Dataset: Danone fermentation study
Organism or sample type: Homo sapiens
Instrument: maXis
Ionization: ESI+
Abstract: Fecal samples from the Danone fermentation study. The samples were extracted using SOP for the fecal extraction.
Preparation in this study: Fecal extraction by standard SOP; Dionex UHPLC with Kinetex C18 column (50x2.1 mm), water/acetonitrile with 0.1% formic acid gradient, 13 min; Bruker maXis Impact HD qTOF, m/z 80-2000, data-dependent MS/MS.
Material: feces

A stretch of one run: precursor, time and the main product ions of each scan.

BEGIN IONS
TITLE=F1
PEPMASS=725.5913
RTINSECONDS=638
87.0425 3
117.0908 2
200.1180 2
284.2603 1
685.4379 9
686.4394 5
706.1395 2
706.4850 1
706.8220 1
723.1639 4
723.4962 5
723.5668 2
723.8287 3
725.5905 100
END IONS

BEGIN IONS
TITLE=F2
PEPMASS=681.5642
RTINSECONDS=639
337.1059 13
338.1090 2
365.0901 1
365.1373 21
366.1412 4
367.1421 1
615.4902 2
615.5250 1
663.4545 1
678.4191 2
679.4067 1
679.4712 2
679.5529 2
681.5652 100
END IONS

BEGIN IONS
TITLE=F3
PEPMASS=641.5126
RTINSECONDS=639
81.0298 23
87.0469 15
248.2410 18
283.2611 18
333.2022 16
358.2502 18
575.0070 17
603.5464 16
637.5359 15
637.9466 18
638.5478 50
639.4569 15
639.5224 19
641.5064 100
END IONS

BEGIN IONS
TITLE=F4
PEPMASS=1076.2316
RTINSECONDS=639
87.0440 4
546.3852 3
853.5682 4
979.6561 5
989.6753 6
1047.7223 6
1053.2253 13
1054.7352 4
1073.0917 4
1073.2421 15
1073.7524 26
1074.2271 5
1074.2810 8
1076.2283 100
END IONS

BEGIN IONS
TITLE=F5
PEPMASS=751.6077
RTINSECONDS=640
309.2865 4
310.2866 4
692.5599 4
725.1567 5
725.4902 7
726.1592 6
747.5787 4
748.5010 10
748.6550 3
749.0230 9
749.1834 5
749.5164 10
749.5954 12
751.6110 100
END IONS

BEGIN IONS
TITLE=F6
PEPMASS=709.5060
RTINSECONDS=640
365.1348 28
366.1399 6
641.5117 24
642.5131 10
643.5179 5
705.7970 9
706.1511 98
706.4871 100
706.8209 84
707.1558 36
707.4919 12
707.5874 25
707.8206 7
END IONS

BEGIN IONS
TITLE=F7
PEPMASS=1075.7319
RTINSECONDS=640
87.0438 8
115.0760 4
229.1447 10
313.1987 5
661.4410 3
1047.7189 6
1052.7324 6
1053.2325 8
1053.7463 8
1071.7812 4
1073.2548 17
1073.7174 6
1073.7590 16
1075.7201 100
END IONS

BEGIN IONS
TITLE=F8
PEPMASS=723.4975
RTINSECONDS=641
81.0302 19
87.0436 51
200.1225 23
229.1434 16
283.2625 97
329.1949 15
685.4377 47
719.5947 15
720.6389 72
721.5068 21
721.5869 21
721.6400 34
721.8458 18
723.4999 100
END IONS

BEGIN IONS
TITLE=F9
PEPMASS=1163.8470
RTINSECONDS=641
303.1149 4
357.2806 7
358.2811 4
397.2758 6
415.2805 3
771.5421 7
772.5505 5
789.5673 11
790.5638 7
873.5885 3
964.0505 3
1076.2285 6
1136.6128 4
1163.8495 100
END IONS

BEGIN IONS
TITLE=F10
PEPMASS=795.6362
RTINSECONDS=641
157.1015 6
305.8753 6
310.2853 10
313.1923 5
467.3147 6
525.8466 5
554.3676 6
670.4258 5
737.5146 6
748.4785 7
792.0295 6
793.4946 45
793.7514 6
795.6357 100
END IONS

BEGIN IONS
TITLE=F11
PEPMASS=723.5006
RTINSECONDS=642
87.0446 29
203.1298 15
283.2639 100
284.2674 16
495.3204 10
685.4421 25
686.4381 18
690.4711 10
707.4500 11
719.5580 10
720.6370 36
721.5720 15
721.6262 27
723.4929 55
END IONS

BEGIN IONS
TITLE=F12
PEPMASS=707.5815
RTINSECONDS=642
117.0905 9
186.1261 6
365.1381 56
366.1386 14
467.8052 6
641.5201 19
642.5392 7
704.4842 13
704.8301 6
704.9766 7
705.4646 22
705.7125 7
705.8175 15
707.5820 100
END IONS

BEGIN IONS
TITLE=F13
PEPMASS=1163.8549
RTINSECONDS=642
393.7528 4
397.2722 5
398.2745 3
415.2758 6
717.6575 2
771.5570 8
772.5506 6
789.5570 4
790.5595 3
825.0034 2
844.0913 2
1076.2100 5
1143.9147 3
1163.8470 100
END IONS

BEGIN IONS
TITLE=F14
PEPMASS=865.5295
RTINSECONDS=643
432.1832 5
462.2383 6
533.2547 43
534.2640 9
592.2682 19
593.2738 36
594.2790 19
861.2636 27
861.5997 27
861.9224 28
862.2560 11
862.6124 6
863.5735 12
865.5305 100
END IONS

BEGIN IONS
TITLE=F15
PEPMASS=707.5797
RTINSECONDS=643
87.0462 8
99.0795 5
233.1748 7
247.8263 7
365.1372 37
366.1472 10
641.5105 19
642.5251 6
704.4621 7
704.5053 9
704.8293 9
705.4670 21
705.8027 14
707.5822 100
END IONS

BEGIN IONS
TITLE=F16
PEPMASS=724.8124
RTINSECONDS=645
81.0306 10
87.0440 16
200.1215 7
203.1324 6
244.1683 10
283.2655 11
685.4371 28
686.4394 12
721.5109 7
721.6365 10
722.5045 6
722.6399 9
723.1637 19
724.8180 100
END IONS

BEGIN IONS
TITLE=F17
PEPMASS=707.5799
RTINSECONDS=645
175.1321 9
186.1263 5
215.1479 5
365.1368 52
366.1375 12
641.5212 7
704.4973 9
704.8535 5
704.9609 5
705.4555 13
705.5881 8
705.8019 19
705.9744 6
707.5816 100
END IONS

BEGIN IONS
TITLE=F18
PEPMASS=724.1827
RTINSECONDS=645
87.0438 27
117.0902 13
186.1290 13
200.1248 12
233.1741 12
283.2631 100
284.2685 12
345.2306 18
685.4320 30
686.4412 12
720.6394 25
721.5074 14
722.5182 13
724.1743 30
END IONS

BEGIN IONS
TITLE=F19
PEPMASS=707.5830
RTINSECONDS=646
117.0903 5
310.8542 4
363.9230 5
365.1380 53
366.1466 5
641.5105 6
704.4869 9
704.5500 5
704.9706 5
705.1824 4
705.4668 18
705.8008 14
705.9750 4
707.5807 100
END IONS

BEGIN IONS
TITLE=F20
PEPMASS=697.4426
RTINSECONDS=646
233.0767 48
234.0873 21
255.0728 13
287.0830 15
309.2791 22
383.2315 21
570.4410 13
629.4466 100
630.4541 17
693.5531 24
695.0730 14
695.2370 14
695.5667 29
697.4424 50
END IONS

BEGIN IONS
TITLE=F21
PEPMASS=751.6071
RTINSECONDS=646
283.2012 3
683.4860 6
683.5202 5
704.4625 3
725.1504 4
725.5003 7
725.8371 9
726.1617 8
748.4807 5
748.6278 4
748.8372 4
749.5012 6
749.5571 3
751.6078 100
END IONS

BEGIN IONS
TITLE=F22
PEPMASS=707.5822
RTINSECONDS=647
233.1795 7
365.1380 57
366.1371 20
505.3376 7
641.5239 7
704.4183 6
704.4755 12
704.8451 8
704.9683 10
705.4220 8
705.4750 16
705.5986 6
705.8059 11
707.5843 100
END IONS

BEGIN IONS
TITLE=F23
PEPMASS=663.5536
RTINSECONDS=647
166.1246 5
204.1304 5
209.1763 5
298.2953 5
311.3028 9
333.2028 6
651.7675 5
661.3340 6
661.3692 6
661.4642 12
661.5525 9
661.7863 7
661.9650 9
663.5529 100
END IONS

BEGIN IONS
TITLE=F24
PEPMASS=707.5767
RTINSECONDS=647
181.0120 4
208.9463 3
215.1526 3
226.9456 4
365.1394 35
366.1407 9
617.0595 3
641.5066 5
704.4128 4
704.4728 15
704.9797 6
705.4681 16
705.7999 17
707.5800 100
END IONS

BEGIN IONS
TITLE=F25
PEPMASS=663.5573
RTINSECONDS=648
101.0715 3
205.0346 3
276.8508 3
302.7186 3
309.2977 4
311.2874 3
365.1302 3
489.3387 4
530.3619 4
660.5223 6
661.4497 18
661.5646 8
661.7781 4
663.5563 100
END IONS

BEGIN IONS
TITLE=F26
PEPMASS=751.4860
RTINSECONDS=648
325.2150 24
403.2546 18
683.5026 100
684.5139 30
685.5197 22
725.5024 32
725.8298 83
726.1406 18
747.4787 18
748.1962 24
748.4944 32
748.9972 18
749.5111 45
751.4756 64
END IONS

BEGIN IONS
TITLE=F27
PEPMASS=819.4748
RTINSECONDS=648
87.0420 23
88.0512 22
117.0910 36
273.1861 27
389.2534 34
683.4956 83
684.5078 63
785.5025 21
815.5620 100
815.7010 23
816.0674 96
817.5687 46
817.6553 34
819.4807 88
END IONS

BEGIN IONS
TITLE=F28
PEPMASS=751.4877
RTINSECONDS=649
325.2093 50
403.2545 39
615.5836 40
683.5079 100
684.5015 58
685.5114 27
725.5028 76
725.8317 54
726.1915 55
726.5109 44
747.4910 27
748.5039 48
749.5065 62
749.6498 28
END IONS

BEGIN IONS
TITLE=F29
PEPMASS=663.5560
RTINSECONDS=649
101.0770 4
229.1367 3
311.2874 5
353.1731 3
566.5781 3
631.4272 3
649.4056 3
660.5376 7
660.7959 4
661.4517 10
661.5161 5
661.7039 3
661.7996 9
663.5538 100
END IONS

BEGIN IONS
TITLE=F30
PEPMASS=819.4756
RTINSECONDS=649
157.1192 22
325.2127 29
404.2639 27
409.2776 25
661.5196 24
683.4979 99
684.4945 97
685.5139 28
785.5190 23
815.5560 75
815.9903 24
816.0768 51
817.5917 57
819.4796 100
END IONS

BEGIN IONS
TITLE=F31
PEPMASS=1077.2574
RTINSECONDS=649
261.1835 3
505.3243 4
621.4195 3
679.4534 3
730.0043 4
853.5788 3
1053.2247 5
1073.2460 5
1073.7632 6
1074.2714 11
1074.7629 11
1075.2850 3
1075.7231 54
1077.2461 100
END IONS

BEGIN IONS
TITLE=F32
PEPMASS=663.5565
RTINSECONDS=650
142.1083 3
280.8505 4
310.2909 3
325.2278 4
337.1051 3
349.1717 3
389.3653 3
391.3367 3
651.7861 3
661.3931 3
661.4536 15
661.5284 6
661.7816 12
663.5560 100
END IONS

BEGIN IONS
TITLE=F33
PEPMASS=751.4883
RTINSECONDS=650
87.0426 17
199.1472 16
325.2072 17
403.2612 33
683.4940 100
684.5053 45
725.4937 40
725.8401 33
726.1713 42
748.5046 49
748.6355 29
749.5107 34
749.5777 20
751.4802 68
END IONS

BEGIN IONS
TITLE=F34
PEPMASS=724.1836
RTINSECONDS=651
87.0437 24
99.0778 25
117.0905 48
175.1334 28
273.1859 26
283.2636 44
284.2728 23
525.3530 24
685.4354 54
720.6417 29
721.6407 57
722.5131 37
722.5733 25
724.1795 100
END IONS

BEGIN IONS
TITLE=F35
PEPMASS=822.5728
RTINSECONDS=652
117.0902 7
175.1315 7
438.2927 8
683.4975 9
684.5055 6
819.4883 15
819.5848 6
819.8976 9
820.2421 14
820.4777 12
820.5716 32
820.9236 11
821.0492 6
822.5703 100
END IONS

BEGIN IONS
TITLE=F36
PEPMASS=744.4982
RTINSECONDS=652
87.0450 19
258.1656 14
309.2795 21
676.5907 25
725.4868 18
725.5220 19
725.8259 33
726.1612 16
740.6196 25
741.4769 15
741.5736 22
742.5355 24
742.8557 33
744.5027 100
END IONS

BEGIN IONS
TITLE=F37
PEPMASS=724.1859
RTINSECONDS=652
101.0964 50
117.0920 47
175.1359 34
186.1226 39
273.1844 43
283.2634 71
447.2938 39
467.3111 33
525.8549 45
563.3819 57
685.4312 79
686.4407 70
720.6387 30
724.1802 100
END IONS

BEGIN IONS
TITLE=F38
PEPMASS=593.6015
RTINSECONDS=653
309.3313 13
310.3134 100
311.3157 29
327.3124 7
327.3412 22
340.3730 4
590.4050 9
590.5562 4
590.7454 6
591.3697 4
591.5042 8
593.5999 33
END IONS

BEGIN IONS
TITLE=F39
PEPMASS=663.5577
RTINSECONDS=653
101.0706 9
177.1192 5
300.0735 4
311.2893 9
322.2288 4
339.8947 4
399.1720 4
512.3545 4
530.9877 4
660.4205 5
661.4848 14
661.7801 25
661.9409 5
663.5575 100
END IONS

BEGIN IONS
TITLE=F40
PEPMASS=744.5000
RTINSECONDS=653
81.0308 10
309.2842 11
676.6019 11
725.4907 24
725.8408 11
726.1640 11
740.6061 9
740.6492 10
741.5623 10
741.6061 17
742.5026 12
742.5514 17
742.8781 10
744.4993 100
END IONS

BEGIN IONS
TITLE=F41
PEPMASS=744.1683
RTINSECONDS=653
87.0444 21
258.1611 10
676.5848 12
725.4987 20
725.8469 24
726.1709 18
740.6134 21
741.1866 7
741.5357 15
741.5862 14
741.6131 13
742.5148 36
742.5730 13
744.1655 100
END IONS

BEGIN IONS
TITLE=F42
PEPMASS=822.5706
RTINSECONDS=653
87.0419 5
117.0949 4
496.3290 4
683.4902 6
737.5009 5
803.2262 4
818.9283 4
819.4759 4
820.2318 5
820.4871 4
820.5753 9
820.9175 12
820.9982 4
822.5693 100
END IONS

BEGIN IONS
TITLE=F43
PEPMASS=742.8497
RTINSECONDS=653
81.0291 33
87.0436 86
175.1299 17
233.1621 20
309.2774 25
369.0698 20
394.7514 22
725.8444 30
739.2499 26
739.5217 20
739.6056 100
740.6138 95
741.1959 25
742.8481 66
END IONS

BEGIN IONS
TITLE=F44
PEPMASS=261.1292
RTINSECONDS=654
90.9791 4
161.0967 5
174.0935 5
191.9042 5
245.1059 4
251.8961 4
259.1290 4
261.1275 100
END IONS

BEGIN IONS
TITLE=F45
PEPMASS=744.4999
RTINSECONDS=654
87.0422 7
200.1216 9
229.1481 5
257.1629 7
327.2286 5
676.5926 8
725.4988 15
725.8301 20
726.1675 17
740.6138 8
741.5428 6
742.5129 15
742.8414 18
744.4988 100
END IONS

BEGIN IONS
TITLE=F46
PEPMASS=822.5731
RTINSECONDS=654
81.0308 5
175.1318 6
447.2900 5
505.3285 5
554.3754 5
641.9431 5
683.5038 10
802.8922 6
818.6180 5
819.4711 5
820.4810 5
820.5806 22
820.9208 35
822.5707 100
END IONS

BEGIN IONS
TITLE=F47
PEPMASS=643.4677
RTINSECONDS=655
203.1272 8
233.0781 60
337.0945 12
611.3821 9
639.5514 12
640.4148 100
640.5561 14
640.9152 55
641.3318 9
641.4365 25
641.5264 8
641.5544 7
641.9265 9
643.4612 88
END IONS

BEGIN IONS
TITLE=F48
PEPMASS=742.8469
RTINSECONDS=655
87.0435 33
203.1239 17
315.1892 11
316.7099 12
397.3869 13
401.2370 12
676.6060 13
725.5029 35
737.8431 11
739.5202 31
739.5453 29
739.6122 100
739.8411 13
740.6033 41
END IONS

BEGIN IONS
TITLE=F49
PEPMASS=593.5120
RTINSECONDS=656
281.1040 1
282.2840 1
299.3084 1
309.3238 2
310.3095 22
311.3165 8
327.3408 2
328.3455 2
510.2250 2
553.4516 1
589.7246 1
590.3864 2
591.5076 4
593.5125 100
END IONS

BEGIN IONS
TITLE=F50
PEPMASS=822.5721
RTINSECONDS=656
87.0427 4
99.0811 3
117.0926 4
496.3265 3
496.8325 4
612.4194 4
683.4963 5
737.5067 3
820.2344 3
820.4869 4
820.5934 11
820.9169 21
821.0488 4
822.5713 100
END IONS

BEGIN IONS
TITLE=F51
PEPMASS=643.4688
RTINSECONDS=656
158.9590 10
206.1469 8
233.0757 50
233.1782 11
234.0781 12
269.0085 10
333.2005 9
338.1065 10
640.4167 100
640.5360 11
640.9149 63
641.4327 29
641.9321 36
643.4758 64
END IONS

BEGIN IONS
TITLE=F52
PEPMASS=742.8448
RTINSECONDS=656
87.0441 83
200.1145 17
203.1277 19
291.2085 19
401.2349 38
417.2399 16
591.3755 16
739.4909 21
739.5464 25
739.6005 100
740.5070 20
740.6039 75
741.2015 24
742.8470 57
END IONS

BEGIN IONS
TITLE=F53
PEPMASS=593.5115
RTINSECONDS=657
236.7418 2
262.2520 2
280.2655 2
282.2818 1
309.3338 4
310.3128 17
311.3145 4
317.8346 1
327.3377 2
328.3379 2
337.1019 3
590.0722 4
590.4354 1
593.5137 100
END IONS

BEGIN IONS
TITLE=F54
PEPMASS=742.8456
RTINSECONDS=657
87.0444 67
117.0905 35
200.1174 18
203.1285 33
401.2244 22
603.4125 16
725.4931 23
739.2651 15
739.5146 27
739.6081 100
740.6080 42
740.8575 26
741.1917 15
742.8505 88
END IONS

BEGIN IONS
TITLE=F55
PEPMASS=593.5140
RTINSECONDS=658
142.9390 2
241.1419 1
264.2666 2
309.3297 4
310.3134 17
311.3125 5
327.3420 3
337.1003 1
565.0002 2
590.3939 2
591.3823 4
591.4387 2
591.4979 4
593.5120 100
END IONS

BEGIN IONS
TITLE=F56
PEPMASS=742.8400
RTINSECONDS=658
80.9477 17
81.0304 28
87.0427 48
200.1219 30
229.1430 28
258.1650 17
287.1844 20
401.2288 39
702.4893 23
739.6058 52
740.6036 25
740.8608 36
741.2039 30
742.8428 100
END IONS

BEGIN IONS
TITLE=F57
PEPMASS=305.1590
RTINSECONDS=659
80.9431 3
82.9459 2
91.0540 4
113.0603 3
212.2350 3
237.0383 3
238.9460 2
239.0898 3
289.2867 3
303.1131 4
305.1558 100
END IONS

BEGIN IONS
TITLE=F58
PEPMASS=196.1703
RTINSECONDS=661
95.0841 9
99.0816 14
100.0827 4
137.1322 3
154.0620 4
154.1643 4
155.1417 37
156.1430 5
157.0174 3
194.1520 3
196.1708 100
END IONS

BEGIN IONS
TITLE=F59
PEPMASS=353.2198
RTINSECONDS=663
83.0582 5
124.0871 19
148.0879 23
186.9103 5
190.0957 4
197.1395 6
230.0551 4
230.1402 100
231.1407 13
290.9007 4
306.8741 8
353.2216 9
END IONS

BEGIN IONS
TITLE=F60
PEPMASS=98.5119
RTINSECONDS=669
87.0041 82
88.0043 10
88.9521 5
90.9470 15
96.0089 100
97.0086 15
END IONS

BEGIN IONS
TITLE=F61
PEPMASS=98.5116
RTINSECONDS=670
77.9978 7
87.0044 100
88.0016 8
90.9472 6
95.0124 13
95.9890 4
96.0094 85
96.9952 5
97.0092 26
END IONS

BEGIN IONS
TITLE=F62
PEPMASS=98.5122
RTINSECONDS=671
77.9982 5
80.9695 6
86.9805 5
87.0042 100
88.0015 10
90.9482 19
96.0090 95
97.0098 19
END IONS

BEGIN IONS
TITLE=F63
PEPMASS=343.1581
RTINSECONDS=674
105.0314 29
163.0755 100
164.0773 15
274.8224 7
277.8613 8
286.8696 7
293.8672 9
296.3690 9
300.8757 9
306.3596 17
306.8734 7
318.1422 8
321.9078 8
328.0931 7
END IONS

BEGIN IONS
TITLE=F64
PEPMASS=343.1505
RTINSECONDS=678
105.0313 15
163.0753 100
164.0779 21
174.9798 5
220.8646 6
248.8905 6
283.8259 5
298.8981 6
300.8849 9
303.8917 5
306.3687 5
319.0867 6
321.9162 5
337.3748 6
END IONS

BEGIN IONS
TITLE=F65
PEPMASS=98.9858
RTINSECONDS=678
78.9983 2
87.0037 25
88.0036 2
89.9390 1
90.9476 4
96.0095 27
97.0016 2
98.9835 100
END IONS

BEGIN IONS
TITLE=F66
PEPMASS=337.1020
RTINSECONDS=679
98.9855 6
232.8703 2
250.8808 4
254.8605 2
268.8951 3
285.8980 3
311.9042 2
312.8351 13
314.8709 3
318.8478 2
321.8606 3
330.8461 30
331.8433 2
337.1039 100
END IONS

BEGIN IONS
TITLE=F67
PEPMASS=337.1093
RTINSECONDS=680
98.9842 5
188.9252 3
229.0563 2
250.8809 3
268.8911 5
270.8941 2
291.8687 2
294.8278 2
296.1478 2
312.8363 6
314.8866 3
330.8468 18
334.8469 2
337.1048 100
END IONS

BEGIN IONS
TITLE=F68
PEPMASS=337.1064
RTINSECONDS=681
231.8911 1
232.8694 2
250.8784 2
261.8710 1
290.9095 2
303.8654 2
311.8809 2
312.8357 5
313.8746 2
314.1397 2
314.8826 2
317.8792 2
330.8503 15
337.1047 100
END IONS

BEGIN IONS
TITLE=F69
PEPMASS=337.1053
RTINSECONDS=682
98.9805 3
187.0127 1
232.8663 2
238.8698 2
250.8786 3
263.8932 1
268.9071 1
278.8656 1
294.8290 2
312.8386 2
314.8769 3
322.8257 3
330.8437 14
337.1034 100
END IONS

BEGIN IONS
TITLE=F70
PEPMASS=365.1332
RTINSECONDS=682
190.9281 7
300.9036 8
303.7886 5
307.3557 7
310.8578 5
323.8824 7
324.7587 5
327.8676 10
334.9009 7
337.1965 6
338.8484 6
339.3878 8
358.8380 7
365.1366 100
END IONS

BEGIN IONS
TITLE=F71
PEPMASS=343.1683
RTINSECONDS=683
105.0335 30
146.1096 5
163.0752 100
164.0799 12
258.8553 6
260.8672 4
300.8660 4
301.8817 5
313.3626 5
318.9063 5
341.3393 5
END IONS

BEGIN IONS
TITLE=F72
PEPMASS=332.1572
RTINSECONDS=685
149.0585 100
150.0632 11
268.8905 10
END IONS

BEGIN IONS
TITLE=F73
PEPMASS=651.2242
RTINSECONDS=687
150.0651 7
157.0859 10
306.8857 7
318.0124 8
337.1039 100
338.1088 38
339.1157 12
470.7798 7
482.2096 7
525.7244 7
528.7354 8
564.3378 8
606.3587 9
606.7136 9
END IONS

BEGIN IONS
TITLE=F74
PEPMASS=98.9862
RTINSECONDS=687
77.9964 2
80.9664 5
87.0028 10
90.9512 3
96.0106 26
98.9840 100
END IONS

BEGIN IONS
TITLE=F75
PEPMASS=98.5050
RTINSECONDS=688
87.0061 63
96.0087 100
96.1228 5
END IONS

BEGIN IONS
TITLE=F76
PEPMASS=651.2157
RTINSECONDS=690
109.0978 5
149.0567 6
337.1036 100
338.0712 11
338.1124 12
382.9152 6
396.3106 4
409.2589 9
431.9236 5
455.1836 7
548.7228 5
580.2802 8
590.1697 5
607.6955 6
END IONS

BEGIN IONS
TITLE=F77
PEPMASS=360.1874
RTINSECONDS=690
98.9834 8
105.0317 20
163.0765 100
164.0815 17
267.8806 11
277.8400 8
296.8606 11
310.8702 8
314.8700 19
331.8309 10
338.7898 8
340.3742 7
344.8967 8
356.8613 8
END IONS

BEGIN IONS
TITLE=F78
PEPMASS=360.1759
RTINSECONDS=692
105.0321 30
163.0758 100
164.0788 22
218.9117 9
277.8723 6
294.8809 7
295.3536 8
295.8786 14
302.3610 7
308.8434 8
314.8752 38
320.0620 7
332.8849 10
339.8432 8
END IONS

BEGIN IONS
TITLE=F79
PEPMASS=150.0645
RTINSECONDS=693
76.9941 9
88.0097 9
98.9978 8
105.0339 100
106.0347 12
107.0351 6
121.9671 6
122.0211 9
126.9744 9
126.9985 7
136.9342 7
140.0307 12
146.0298 11
150.0619 89
END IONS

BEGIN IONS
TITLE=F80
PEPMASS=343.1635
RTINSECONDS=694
105.0318 24
163.0415 7
163.0751 100
164.0793 14
310.9883 4
END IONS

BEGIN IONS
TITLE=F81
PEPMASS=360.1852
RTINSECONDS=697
105.0343 8
133.0816 5
149.0594 5
163.0759 100
164.0799 11
267.8817 7
279.7795 7
286.8020 5
295.8764 12
304.3635 5
309.1689 5
314.8789 10
319.8800 6
331.8839 6
END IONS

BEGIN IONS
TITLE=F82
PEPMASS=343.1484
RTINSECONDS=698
105.0334 36
153.9923 5
163.0745 100
164.0774 12
262.8955 4
282.0331 4
287.8596 7
297.8862 5
302.9090 5
310.8444 4
332.8116 4
END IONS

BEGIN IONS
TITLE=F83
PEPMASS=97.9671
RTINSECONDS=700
86.7240 40
87.0033 100
97.9657 49
END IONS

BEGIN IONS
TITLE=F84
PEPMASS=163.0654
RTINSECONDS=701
84.9580 11
105.0311 100
116.9951 13
117.9823 14
119.0259 17
129.9788 18
131.9782 20
136.9480 14
141.0269 12
155.8999 15
158.0748 15
161.0464 18
END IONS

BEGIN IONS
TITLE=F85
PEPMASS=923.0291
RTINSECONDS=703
245.9343 13
247.9326 29
250.9144 23
321.9271 40
433.9443 21
453.9511 20
454.9305 14
545.9564 17
565.9669 53
675.9768 16
677.9769 74
678.9763 13
789.9925 100
790.9938 27
END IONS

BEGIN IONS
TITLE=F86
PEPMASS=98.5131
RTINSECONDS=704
80.9717 15
87.0041 100
96.0098 46
END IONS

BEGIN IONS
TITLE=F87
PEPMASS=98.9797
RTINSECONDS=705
77.9985 22
87.0047 100
90.9450 26
96.0093 93
END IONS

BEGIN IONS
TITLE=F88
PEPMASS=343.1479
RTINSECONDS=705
89.0281 4
105.0335 28
143.0794 5
149.0629 5
163.0754 100
164.0791 13
165.9872 4
204.9278 4
205.9868 5
287.0797 4
297.9260 7
318.8975 8
327.8979 6
328.3631 4
END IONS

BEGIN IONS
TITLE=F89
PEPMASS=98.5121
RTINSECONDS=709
87.0030 100
90.9463 12
95.9854 29
96.0076 49
END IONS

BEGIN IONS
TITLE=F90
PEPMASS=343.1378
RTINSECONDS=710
105.0335 19
106.0368 5
163.0756 100
164.0797 18
283.0249 4
END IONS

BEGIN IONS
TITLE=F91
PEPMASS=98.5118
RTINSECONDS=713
87.0020 100
90.9470 20
96.0085 86
END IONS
